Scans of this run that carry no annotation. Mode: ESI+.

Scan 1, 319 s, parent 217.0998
strong (>30%): 217.1037
medium (5-30%): 174.9852 195.4818 215.0230
weak (<5%): 194.6033

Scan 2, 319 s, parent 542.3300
strong (>30%): 498.5007 540.3262 542.3311
medium (5-30%): 103.0745 175.1313 183.1297 202.1248 281.0998 294.8181 467.8095 474.8059 496.3036 539.3262 539.8569

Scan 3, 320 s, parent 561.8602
strong (>30%): 101.0607 103.0739 117.0870 133.0859 147.1027 165.1015 177.1082 219.1040 245.1525 313.3853 365.1276 436.3460 455.1537 561.8661

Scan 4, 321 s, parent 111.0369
strong (>30%): 79.0187 88.0222 97.0266 100.0299

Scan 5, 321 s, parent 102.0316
strong (>30%): 79.0181 88.0220 90.5252 97.0280
medium (5-30%): 88.6612 96.7232

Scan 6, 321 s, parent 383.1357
strong (>30%): 257.1420 275.1515 365.1300 383.1403
medium (5-30%): 239.1300 258.1415 276.1527 293.1575 294.1674 316.3041 347.1203 348.1269 366.1317 367.1284

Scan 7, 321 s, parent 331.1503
strong (>30%): 148.9878 331.1504
medium (5-30%): 149.0567 150.9917 166.9916 211.1369 226.2175 268.2310 268.2654 269.2592 303.1847 313.0162 329.1984 329.3143

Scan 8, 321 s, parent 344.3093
strong (>30%): 278.2837 308.2939
medium (5-30%): 108.0806 112.0739 247.1741 279.2418 288.2675 306.2768 309.2988 327.2082 327.2650 331.2235 342.3752 344.3113

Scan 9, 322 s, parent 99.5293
strong (>30%): 88.0228 97.0277
medium (5-30%): 82.0235
weak (<5%): 88.0895

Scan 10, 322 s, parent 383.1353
strong (>30%): 257.1412 275.1516 365.1295
medium (5-30%): 239.1314 240.1316 258.1433 265.0740 276.1543 293.1628 347.1185 366.1347 367.1169 381.2536
weak (<5%): 368.8696

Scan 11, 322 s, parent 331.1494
strong (>30%): 148.9886 331.1524
medium (5-30%): 101.0583 131.9501 141.1257 145.0489 166.9964 226.2202 253.9519 268.2609 269.2646 294.9154 296.1989 329.3184

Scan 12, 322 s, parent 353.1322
strong (>30%): 353.1356
medium (5-30%): 103.0746 178.1185 194.9995 209.1638 247.1034 291.2466 322.0140 324.2156 342.9091 350.9020
weak (<5%): 175.1297 231.1530 317.2184

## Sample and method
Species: Homo sapiens
Instrument: maXis
Extract: ethanol-water 1:1
Method: C18 reverse phase, ESI positive, maXis
Material: facial skin swab
Clinical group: healthy
Project: Shiseido skin samples
